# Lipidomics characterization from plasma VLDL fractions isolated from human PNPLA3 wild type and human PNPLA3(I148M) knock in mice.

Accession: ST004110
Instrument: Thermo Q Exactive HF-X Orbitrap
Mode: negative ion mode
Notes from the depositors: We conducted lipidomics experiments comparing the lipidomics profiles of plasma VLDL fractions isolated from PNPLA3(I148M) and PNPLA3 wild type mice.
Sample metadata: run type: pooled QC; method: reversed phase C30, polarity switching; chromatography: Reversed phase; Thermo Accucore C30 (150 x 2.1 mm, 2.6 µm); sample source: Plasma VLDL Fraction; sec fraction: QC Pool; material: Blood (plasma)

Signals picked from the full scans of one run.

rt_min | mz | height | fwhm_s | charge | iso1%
0.03 | 265.1481 | 5.1e4 | 3 | - | -
0.10 | 205.8668 | 5.5e4 | 2 | - | -
0.10 | 227.9062 | 5.0e4 | 5 | - | -
0.10 | 223.7980 | 3.9e4 | 2 | - | -
0.10 | 222.8633 | 2.7e4 | 2 | - | -
0.10 | 221.8004 | 2.6e4 | 3 | - | -
0.10 | 224.8615 | 2.5e4 | 2 | - | -
0.10 | 225.7955 | 2.4e4 | 2 | - | -
0.11 | 339.9042 | 3.8e4 | 3 | - | -
0.12 | 249.0416 | 2.4e4 | 4 | - | -
0.16 | 249.9701 | 4.1e4 | 14 | - | -
0.17 | 248.9000 | 3.2e4 | 4 | - | -
0.17 | 216.8535 | 2.3e4 | 12 | - | -
0.18 | 259.9361 | 5.3e4 | 20 | - | -
0.18 | 250.1165 | 2.6e4 | 4 | - | -
0.18 | 247.8375 | 2.5e4 | 2 | - | -
0.19 | 274.8794 | 4.1e4 | 19 | - | -
0.19 | 259.9006 | 3.3e4 | 14 | - | -
0.21 | 276.8746 | 3.3e4 | 17 | - | -
0.22 | 386.9231 | 4.6e4 | 11 | - | -
0.23 | 355.1585 | 4.9e4 | 25 | - | -
0.23 | 201.8586 | 3.7e4 | 13 | - | -
0.23 | 350.8608 | 2.0e4 | 16 | - | -
0.23 | 301.8887 | 2.2e4 | 16 | - | -
0.23 | 212.9105 | 5.3e4 | 15 | - | -
0.24 | 246.0928 | 3.2e4 | 40 | - | -
0.24 | 248.9025 | 2.9e4 | 8 | - | -
0.25 | 213.8256 | 4.1e4 | 22 | - | -
0.25 | 215.8244 | 2.6e4 | 20 | - | -
0.27 | 211.8267 | 2.8e4 | 19 | - | -
0.28 | 273.8832 | 3.2e4 | 17 | - | -
0.28 | 249.0419 | 2.4e4 | 6 | - | -
0.57 | 501.9446 | 2.2e4 | 20 | - | -
0.57 | 235.9534 | 4.7e4 | 25 | - | -
0.58 | 567.8701 | 2.7e4 | 18 | - | -
0.60 | 487.9289 | 3.4e4 | 21 | - | -
0.65 | 241.8990 | 2.3e4 | 32 | - | -
0.66 | 521.8902 | 5.5e4 | 21 | - | -
0.66 | 519.8933 | 4.9e4 | 20 | - | -
0.66 | 557.8483 | 2.9e4 | 18 | - | -
0.66 | 499.9478 | 2.4e4 | 21 | - | -
0.67 | 235.9260 | 5.5e4 | 50 | - | -
0.68 | 555.8515 | 3.4e4 | 20 | - | -
0.70 | 535.9058 | 3.9e4 | 20 | 1 | 18
0.70 | 571.8641 | 2.5e4 | 20 | - | -
0.73 | 485.9320 | 3.5e4 | 18 | - | -
0.73 | 537.9027 | 2.8e4 | 18 | - | -
0.73 | 569.8670 | 3.3e4 | 19 | - | -
0.73 | 523.8870 | 3.1e4 | 22 | - | -
0.74 | 533.9089 | 3.7e4 | 20 | - | -
0.74 | 553.8547 | 2.9e4 | 18 | - | -
0.77 | 286.9510 | 3.0e4 | 26 | - | -
0.79 | 492.8743 | 4.4e4 | 2 | - | -
0.79 | 496.8681 | 3.9e4 | 2 | - | -
0.79 | 458.9132 | 3.4e4 | 2 | - | -
0.79 | 530.8293 | 3.1e4 | 1 | - | -
0.79 | 510.8841 | 2.8e4 | 2 | - | -
0.79 | 526.8355 | 2.1e4 | 1 | - | -
0.80 | 330.9186 | 2.5e4 | 2 | - | -
0.80 | 210.8420 | 2.2e4 | 4 | - | -
0.80 | 230.8011 | 2.1e4 | 3 | - | -
0.80 | 254.9381 | 2.0e4 | 3 | - | -
0.81 | 266.8039 | 4.6e4 | 4 | - | -
0.81 | 261.8203 | 4.2e4 | 4 | - | -
0.81 | 326.7596 | 3.5e4 | 3 | - | -
0.81 | 252.9415 | 2.9e4 | 3 | - | -
0.82 | 328.7568 | 3.1e4 | 4 | - | -
0.82 | 270.7980 | 5.0e4 | 4 | - | -
0.82 | 502.6326 | 2.3e4 | 3 | - | -
0.82 | 442.6773 | 2.1e4 | 3 | - | -
0.82 | 213.9635 | 2.1e4 | 5 | - | -
0.83 | 224.8266 | 5.6e4 | 2 | - | -
0.83 | 211.8305 | 4.3e4 | 3 | - | -
0.83 | 262.8116 | 3.8e4 | 4 | - | -
0.83 | 339.9161 | 3.3e4 | 2 | - | -
0.83 | 562.5880 | 2.1e4 | 3 | - | -
0.83 | 386.7153 | 2.1e4 | 4 | - | -
0.84 | 211.8502 | 6.0e4 | 2 | - | -
0.84 | 321.8136 | 5.1e4 | 4 | - | -
0.84 | 208.0646 | 3.3e4 | 5 | - | -
0.84 | 215.8682 | 3.1e4 | 3 | - | -
0.84 | 259.0244 | 2.9e4 | 1 | - | -
0.84 | 384.7181 | 2.7e4 | 3 | - | -
0.84 | 560.5906 | 2.7e4 | 3 | - | -
0.84 | 217.8654 | 2.5e4 | 4 | - | -
0.84 | 256.6217 | 2.4e4 | 2 | - | -
0.84 | 254.8264 | 2.2e4 | 2 | - | -
0.85 | 317.8299 | 4.3e4 | 2 | - | -
0.85 | 216.8797 | 3.4e4 | 4 | - | -
0.85 | 200.8583 | 3.1e4 | 3 | - | -
0.85 | 214.3750 | 2.1e4 | 4 | - | -
0.86 | 521.8897 | 4.2e4 | 2 | - | -
0.86 | 519.8928 | 3.5e4 | 3 | - | -
0.86 | 487.9290 | 3.4e4 | 1 | - | -
0.86 | 228.9026 | 3.1e4 | 4 | - | -
0.86 | 555.8511 | 2.7e4 | 3 | - | -
0.86 | 485.9317 | 2.6e4 | 3 | - | -
0.86 | 501.9441 | 2.5e4 | 1 | - | -
0.87 | 298.1296 | 2.4e4 | 15 | - | -
0.87 | 510.8831 | 5.8e4 | 20 | - | -
0.87 | 296.8903 | 3.5e4 | 6 | - | -
0.87 | 298.8873 | 2.3e4 | 6 | - | -
0.88 | 442.8941 | 4.0e4 | 4 | - | -
0.88 | 259.9361 | 3.9e4 | 23 | - | -
0.88 | 226.9661 | 3.8e4 | 9 | - | -
0.88 | 240.9286 | 3.6e4 | 4 | - | -
0.88 | 308.9161 | 3.2e4 | 4 | - | -
0.88 | 578.8690 | 2.9e4 | 3 | - | -
0.88 | 245.9835 | 2.8e4 | 8 | - | -
0.88 | 588.8980 | 2.6e4 | 2 | - | -
0.89 | 310.9311 | 4.3e4 | 6 | - | -
0.90 | 246.9052 | 5.9e4 | 16 | - | -
0.90 | 214.1446 | 2.3e4 | 17 | - | -
0.90 | 226.9943 | 2.2e4 | 18 | - | -
0.90 | 263.9852 | 2.1e4 | 6 | - | -
0.91 | 628.8994 | 4.8e4 | 9 | - | -
0.91 | 704.8107 | 2.6e4 | 7 | - | -
0.91 | 221.0817 | 2.1e4 | 20 | - | -
0.92 | 213.0554 | 4.7e4 | 5 | - | -
0.92 | 700.8157 | 4.0e4 | 7 | 1 | 31
0.92 | 631.8984 | 3.1e4 | 8 | - | -
0.92 | 698.8188 | 3.0e4 | 7 | 1 | 33
0.92 | 688.7968 | 2.2e4 | 6 | 1 | 31
0.92 | 287.0675 | 2.1e4 | 8 | - | -
0.92 | 208.0724 | 5.1e4 | 8 | - | -
0.92 | 648.8450 | 3.1e4 | 7 | - | -
0.92 | 662.8606 | 2.9e4 | 8 | 1 | 38
0.92 | 653.8409 | 2.7e4 | 8 | - | -
0.92 | 259.0976 | 2.4e4 | 14 | - | -
0.92 | 646.9088 | 2.3e4 | 8 | 1 | 28
0.92 | 248.9022 | 2.2e4 | 12 | - | -
0.93 | 238.0720 | 5.5e4 | 8 | - | -
0.93 | 284.1140 | 5.3e4 | 10 | - | -
0.93 | 228.1603 | 4.0e4 | 17 | - | -
0.93 | 239.0672 | 3.2e4 | 17 | - | -
0.93 | 383.1098 | 3.2e4 | 7 | - | -
0.93 | 251.0960 | 3.2e4 | 10 | - | -
0.93 | 257.0819 | 3.1e4 | 8 | - | -
0.93 | 335.1288 | 2.9e4 | 16 | - | -
0.93 | 651.8440 | 2.1e4 | 7 | - | -
0.94 | 439.1552 | 2.6e4 | 7 | 1 | 32
0.95 | 351.1238 | 2.2e4 | 10 | - | -
0.98 | 305.0820 | 2.9e4 | 6 | - | -
1.00 | 246.0927 | 3.1e4 | 24 | - | -
1.02 | 243.1793 | 3.7e4 | 16 | - | -
1.04 | 222.8779 | 5.8e4 | 9 | - | -
1.04 | 220.8772 | 4.2e4 | 9 | - | -
1.04 | 219.8783 | 3.5e4 | 9 | - | -
1.04 | 216.8797 | 3.5e4 | 7 | - | -
1.04 | 218.8778 | 2.4e4 | 7 | - | -
1.04 | 209.8336 | 3.6e4 | 6 | - | -
1.04 | 532.8263 | 2.8e4 | 17 | - | -
1.04 | 490.8773 | 2.8e4 | 15 | - | -
1.04 | 224.8799 | 2.1e4 | 10 | - | -
1.05 | 462.9067 | 5.5e4 | 15 | - | -
1.05 | 530.8292 | 5.1e4 | 17 | - | -
1.05 | 474.9256 | 4.8e4 | 15 | - | -
1.05 | 526.8351 | 4.1e4 | 20 | - | -
1.05 | 219.8914 | 3.6e4 | 4 | - | -
1.05 | 267.8477 | 2.5e4 | 5 | - | -
1.05 | 424.9519 | 2.4e4 | 15 | - | -
1.05 | 212.1006 | 2.0e4 | 16 | - | -
1.06 | 288.1399 | 5.3e4 | 23 | - | -
1.06 | 297.8691 | 5.2e4 | 4 | - | -
1.06 | 260.8158 | 4.7e4 | 3 | - | -
1.06 | 321.8139 | 4.4e4 | 4 | - | -
1.06 | 498.8651 | 4.3e4 | 14 | - | -
1.06 | 299.8661 | 4.1e4 | 4 | - | -
1.06 | 236.9528 | 3.3e4 | 8 | - | -
1.06 | 476.9221 | 3.1e4 | 16 | - | -
1.06 | 456.9161 | 3.0e4 | 15 | - | -
1.06 | 335.7960 | 2.8e4 | 4 | - | -
1.06 | 562.7929 | 2.5e4 | 14 | - | -
1.06 | 240.0956 | 2.4e4 | 17 | - | -
1.06 | 221.8786 | 2.3e4 | 8 | - | -
1.06 | 464.9036 | 2.3e4 | 15 | - | -
1.06 | 390.1271 | 2.2e4 | 8 | - | -
1.06 | 337.7924 | 2.1e4 | 3 | - | -
1.07 | 315.8333 | 5.2e4 | 4 | - | -
1.07 | 319.8171 | 4.1e4 | 4 | - | -
1.07 | 317.8301 | 4.1e4 | 4 | - | -
1.07 | 216.8482 | 4.0e4 | 6 | - | -
1.07 | 221.8885 | 3.3e4 | 4 | - | -
1.07 | 265.8511 | 3.3e4 | 4 | - | -
1.07 | 214.8795 | 3.2e4 | 5 | - | -
1.07 | 201.8585 | 2.6e4 | 8 | - | -
1.07 | 254.8652 | 2.0e4 | 9 | - | -
1.07 | 213.8467 | 4.1e4 | 7 | - | -
1.07 | 234.8198 | 2.1e4 | 5 | - | -
1.07 | 250.8670 | 2.1e4 | 9 | - | -
1.08 | 231.8711 | 5.2e4 | 7 | - | -
1.08 | 355.1584 | 5.0e4 | 22 | - | -
1.08 | 512.8803 | 3.1e4 | 19 | - | -
1.08 | 293.8704 | 2.8e4 | 6 | - | -
1.08 | 256.8660 | 2.7e4 | 9 | - | -
1.08 | 426.9487 | 2.3e4 | 15 | - | -
1.08 | 216.8537 | 2.3e4 | 6 | - | -
1.08 | 308.1506 | 2.1e4 | 12 | - | -
1.09 | 544.8449 | 4.7e4 | 19 | 1 | 20
1.09 | 240.8707 | 2.7e4 | 7 | - | -
1.09 | 270.8602 | 2.6e4 | 8 | - | -
1.09 | 310.1743 | 2.1e4 | 11 | - | -
1.10 | 272.8613 | 3.7e4 | 8 | - | -
1.10 | 229.1443 | 2.6e4 | 19 | - | -
1.11 | 269.8612 | 3.1e4 | 8 | - | -
1.11 | 227.1287 | 3.0e4 | 20 | - | -
1.11 | 266.8621 | 2.4e4 | 8 | - | -
1.11 | 269.1397 | 2.4e4 | 20 | - | -
1.11 | 243.1600 | 2.3e4 | 20 | - | -
1.12 | 212.9259 | 3.1e4 | 8 | - | -
1.12 | 299.1494 | 2.3e4 | 20 | - | -
1.12 | 564.7902 | 2.2e4 | 16 | - | -
1.13 | 236.1053 | 4.3e4 | 13 | - | -
1.13 | 209.1543 | 3.3e4 | 16 | - | -
1.13 | 201.1492 | 3.0e4 | 15 | - | -
1.13 | 623.2442 | 2.8e4 | 14 | - | -
1.13 | 235.1701 | 2.4e4 | 13 | - | -
1.13 | 578.8058 | 2.2e4 | 19 | - | -
1.13 | 255.1601 | 2.1e4 | 17 | - | -
1.14 | 341.0950 | 4.4e4 | 14 | - | -
1.14 | 277.1446 | 3.0e4 | 13 | - | -
1.14 | 211.1336 | 3.0e4 | 12 | - | -
1.14 | 221.1544 | 2.9e4 | 12 | - | -
1.14 | 249.9701 | 2.8e4 | 7 | - | -
1.14 | 285.0767 | 2.4e4 | 13 | - | -
1.14 | 576.8093 | 2.3e4 | 21 | - | -
1.15 | 517.2022 | 5.1e4 | 16 | 1 | 46
1.15 | 338.1247 | 2.8e4 | 10 | - | -
1.15 | 213.1493 | 2.4e4 | 15 | - | -
1.16 | 285.2072 | 2.2e4 | 15 | - | -
1.18 | 249.1492 | 4.3e4 | 13 | - | -
1.18 | 299.0264 | 2.7e4 | 17 | - | -
1.18 | 240.0586 | 2.7e4 | 10 | - | -
1.18 | 313.0574 | 4.3e4 | 9 | - | -
1.18 | 215.1650 | 3.8e4 | 12 | - | -
1.19 | 285.0654 | 2.6e4 | 10 | - | -
1.19 | 223.1337 | 2.6e4 | 10 | - | -
1.21 | 214.0507 | 3.3e4 | 8 | - | -
1.21 | 338.9850 | 2.4e4 | 5 | - | -
1.21 | 229.1807 | 3.6e4 | 13 | - | -
1.21 | 431.1841 | 2.2e4 | 8 | - | -
1.21 | 283.1917 | 2.1e4 | 17 | - | -
1.22 | 266.1515 | 3.0e4 | 9 | - | -
1.24 | 243.1964 | 2.4e4 | 26 | - | -
1.25 | 272.8834 | 4.5e4 | 48 | - | -
1.26 | 257.0485 | 5.6e4 | 9 | - | -
1.27 | 241.1807 | 2.4e4 | 13 | - | -
1.31 | 225.1494 | 3.3e4 | 9 | 1 | 16
1.31 | 315.0750 | 3.1e4 | 8 | - | -
1.31 | 413.0048 | 2.8e4 | 9 | - | -
1.33 | 359.0842 | 3.2e4 | 9 | - | -
1.33 | 297.0473 | 2.9e4 | 9 | - | -
1.34 | 314.0781 | 4.3e4 | 9 | - | -
1.36 | 248.9852 | 2.2e4 | 3 | - | -
1.38 | 248.9613 | 3.6e4 | 14 | - | -
1.38 | 315.2540 | 2.0e4 | 13 | - | -
1.39 | 271.0646 | 2.1e4 | 8 | - | -
1.39 | 248.9582 | 2.1e4 | 10 | - | -
1.42 | 332.9409 | 2.3e4 | 66 | - | -
1.42 | 279.1640 | 2.1e4 | 12 | - | -
1.46 | 271.2281 | 4.6e4 | 19 | 1 | 20
1.47 | 309.1743 | 3.5e4 | 12 | - | -
1.49 | 210.9005 | 4.6e4 | 133 | - | -
1.51 | 313.1649 | 3.1e4 | 36 | - | -
1.52 | 295.2279 | 2.3e4 | 18 | - | -
1.53 | 233.1545 | 3.5e4 | 11 | 1 | 19
1.56 | 353.2007 | 2.0e4 | 11 | 1 | 20
1.62 | 346.1450 | 4.7e4 | 9 | - | -
1.63 | 285.0802 | 2.5e4 | 8 | - | -
1.63 | 221.1545 | 2.9e4 | 11 | - | -
1.74 | 532.0206 | 2.4e4 | 10 | 1 | 47
1.75 | 433.1029 | 5.0e4 | 10 | 1 | 35
1.75 | 487.0230 | 2.6e4 | 10 | - | -
1.76 | 327.1802 | 2.5e4 | 20 | - | -
1.79 | 250.1448 | 3.5e4 | 16 | - | -
1.89 | 538.3154 | 5.5e4 | 11 | - | -
1.94 | 299.0957 | 5.0e4 | 9 | - | -
1.99 | 552.2738 | 2.5e4 | 8 | - | -
2.02 | 441.2032 | 2.0e4 | 10 | - | -
2.03 | 501.2822 | 2.7e4 | 9 | - | -
2.07 | 340.2034 | 2.8e4 | 25 | - | -
2.07 | 307.1951 | 2.4e4 | 12 | - | -
2.09 | 566.3370 | 3.5e4 | 11 | 1 | 18
2.10 | 526.3151 | 2.2e4 | 10 | 1 | 31
2.10 | 286.9510 | 3.1e4 | 134 | - | -
2.12 | 476.2784 | 4.1e4 | 11 | 1 | 29
2.19 | 264.1606 | 5.0e4 | 21 | 1 | 20
2.33 | 590.3466 | 3.0e4 | 13 | 1 | 30
2.40 | 313.1114 | 3.5e4 | 12 | - | -
2.43 | 499.0901 | 3.9e4 | 13 | 1 | 44
2.44 | 606.0393 | 4.5e4 | 11 | 1 | 53
2.44 | 650.4043 | 2.9e4 | 12 | - | -
2.45 | 509.1187 | 3.7e4 | 12 | 1 | 36
2.45 | 561.0407 | 3.6e4 | 12 | - | -
2.46 | 224.0270 | 3.5e4 | 12 | - | -
2.46 | 524.1119 | 3.3e4 | 11 | 1 | 42
2.47 | 241.0564 | 5.8e4 | 11 | - | -
2.47 | 225.0249 | 3.0e4 | 11 | - | -
2.50 | 250.1170 | 2.2e4 | 3 | - | -
2.50 | 249.9700 | 4.4e4 | 11 | - | -
2.56 | 249.0487 | 3.0e4 | 10 | - | -
2.57 | 249.0443 | 3.9e4 | 11 | - | -
2.57 | 540.2825 | 2.3e4 | 11 | - | -
2.60 | 608.3184 | 4.8e4 | 12 | - | -
2.61 | 543.3393 | 3.0e4 | 11 | - | -
2.62 | 248.8974 | 2.4e4 | 5 | - | -
2.65 | 288.9465 | 2.3e4 | 44 | - | -
2.65 | 210.9308 | 4.5e4 | 134 | - | -
2.65 | 286.9121 | 3.1e4 | 115 | - | -
2.66 | 232.9317 | 2.2e4 | 15 | - | -
2.68 | 212.9646 | 2.6e4 | 137 | - | -
2.68 | 225.9084 | 2.1e4 | 119 | - | -
2.70 | 235.9534 | 5.5e4 | 132 | - | -
2.72 | 513.3688 | 5.0e4 | 11 | - | -
2.75 | 641.3780 | 2.9e4 | 11 | - | -
2.82 | 210.9688 | 3.8e4 | 215 | - | -
2.85 | 484.3317 | 3.2e4 | 11 | - | -
2.88 | 478.2940 | 2.5e4 | 12 | 1 | 35
2.90 | 728.4359 | 2.2e4 | 13 | 1 | 38
2.96 | 327.1270 | 3.2e4 | 13 | - | -
2.98 | 328.2364 | 2.4e4 | 12 | - | -
3.10 | 248.9613 | 2.7e4 | 3 | - | -
3.16 | 680.4149 | 4.3e4 | 18 | - | -
3.26 | 554.3466 | 4.1e4 | 15 | 1 | 32
3.31 | 403.1584 | 2.2e4 | 12 | - | -
3.54 | 575.1070 | 3.4e4 | 12 | - | -
3.54 | 740.4727 | 2.9e4 | 14 | - | -
3.55 | 297.0472 | 5.1e4 | 14 | - | -
3.55 | 285.0654 | 2.2e4 | 16 | - | -
3.56 | 636.0642 | 2.1e4 | 12 | - | -
3.56 | 680.0579 | 4.7e4 | 14 | - | -
3.57 | 225.0250 | 4.6e4 | 14 | - | -
3.57 | 299.0264 | 2.2e4 | 18 | - | -
3.58 | 635.0591 | 3.0e4 | 12 | - | -
3.58 | 681.0590 | 2.7e4 | 14 | - | -
3.58 | 380.1649 | 2.3e4 | 12 | - | -
3.58 | 279.2330 | 5.4e4 | 13 | - | -
3.60 | 224.0270 | 6.0e4 | 12 | - | -
3.60 | 315.0749 | 4.7e4 | 13 | 1 | 14
3.92 | 248.9882 | 4.2e4 | 18 | - | -
3.92 | 249.0448 | 3.3e4 | 6 | - | -
3.95 | 249.9700 | 3.8e4 | 16 | - | -
3.98 | 249.0418 | 2.6e4 | 3 | - | -
3.99 | 508.3407 | 4.0e4 | 13 | - | -
3.99 | 248.9851 | 3.8e4 | 15 | - | -
4.01 | 248.9016 | 2.9e4 | 4 | - | -
4.01 | 636.3498 | 2.3e4 | 16 | 1 | 43
4.02 | 249.0490 | 2.1e4 | 2 | - | -
4.04 | 250.1168 | 2.4e4 | 4 | - | -
4.04 | 247.8375 | 2.4e4 | 8 | - | -
4.08 | 248.9036 | 2.4e4 | 2 | - | -
4.16 | 594.3781 | 2.3e4 | 15 | - | -
4.17 | 480.3098 | 5.2e4 | 15 | - | -
4.61 | 401.1583 | 4.4e4 | 18 | - | -
4.89 | 382.1814 | 2.7e4 | 16 | - | -
4.90 | 249.0455 | 2.4e4 | 11 | - | -
4.91 | 281.2488 | 4.6e4 | 18 | - | -
4.91 | 248.9879 | 2.7e4 | 6 | - | -
4.91 | 248.9046 | 2.2e4 | 6 | - | -
4.91 | 248.9582 | 2.1e4 | 16 | - | -
4.92 | 248.9613 | 4.1e4 | 17 | - | -
4.99 | 582.3781 | 2.2e4 | 15 | - | -
5.02 | 709.0780 | 2.2e4 | 16 | - | -
5.03 | 341.3062 | 3.1e4 | 19 | 1 | 31
5.03 | 750.1276 | 2.2e4 | 17 | - | -
5.03 | 225.0250 | 2.2e4 | 15 | - | -
5.03 | 723.1470 | 5.1e4 | 16 | 1 | 53
5.03 | 224.0271 | 2.4e4 | 19 | - | -
5.06 | 754.0777 | 3.8e4 | 15 | - | -
5.06 | 387.0977 | 2.5e4 | 14 | - | -
5.07 | 298.0464 | 2.8e4 | 15 | - | -
5.08 | 241.0564 | 2.6e4 | 15 | - | -
5.09 | 240.0584 | 3.4e4 | 16 | - | -
5.10 | 755.0782 | 2.6e4 | 14 | 1 | 75
5.11 | 676.1444 | 2.8e4 | 14 | - | -
5.12 | 660.1561 | 2.1e4 | 15 | - | -
5.12 | 316.0751 | 2.0e4 | 14 | - | -
5.15 | 359.0842 | 2.1e4 | 16 | - | -
5.24 | 514.2847 | 2.2e4 | 20 | - | -
5.29 | 250.1169 | 3.0e4 | 6 | - | -
5.29 | 247.8373 | 2.9e4 | 6 | - | -
5.32 | 249.9701 | 5.6e4 | 11 | - | -
5.43 | 248.9035 | 2.2e4 | 3 | - | -
5.73 | 249.0449 | 2.2e4 | 6 | - | -
5.73 | 248.9613 | 3.2e4 | 19 | - | -
5.76 | 248.9852 | 2.5e4 | 3 | - | -
6.08 | 248.9613 | 3.2e4 | 17 | - | -
6.16 | 581.8860 | 3.2e4 | 24 | - | -
6.21 | 637.7892 | 2.9e4 | 32 | - | -
6.21 | 619.8418 | 2.5e4 | 20 | - | -
6.21 | 581.9247 | 2.2e4 | 28 | - | -
6.21 | 538.9057 | 2.0e4 | 55 | - | -
6.23 | 551.9190 | 2.2e4 | 61 | - | -
6.24 | 624.8686 | 2.1e4 | 21 | - | -
6.24 | 653.8408 | 4.4e4 | 28 | - | -
6.24 | 684.8029 | 3.9e4 | 27 | - | -
6.25 | 573.8610 | 5.9e4 | 83 | - | -
6.25 | 589.8128 | 5.4e4 | 80 | - | -
6.25 | 646.9093 | 4.0e4 | 26 | - | -
6.26 | 559.8451 | 5.6e4 | 95 | - | -
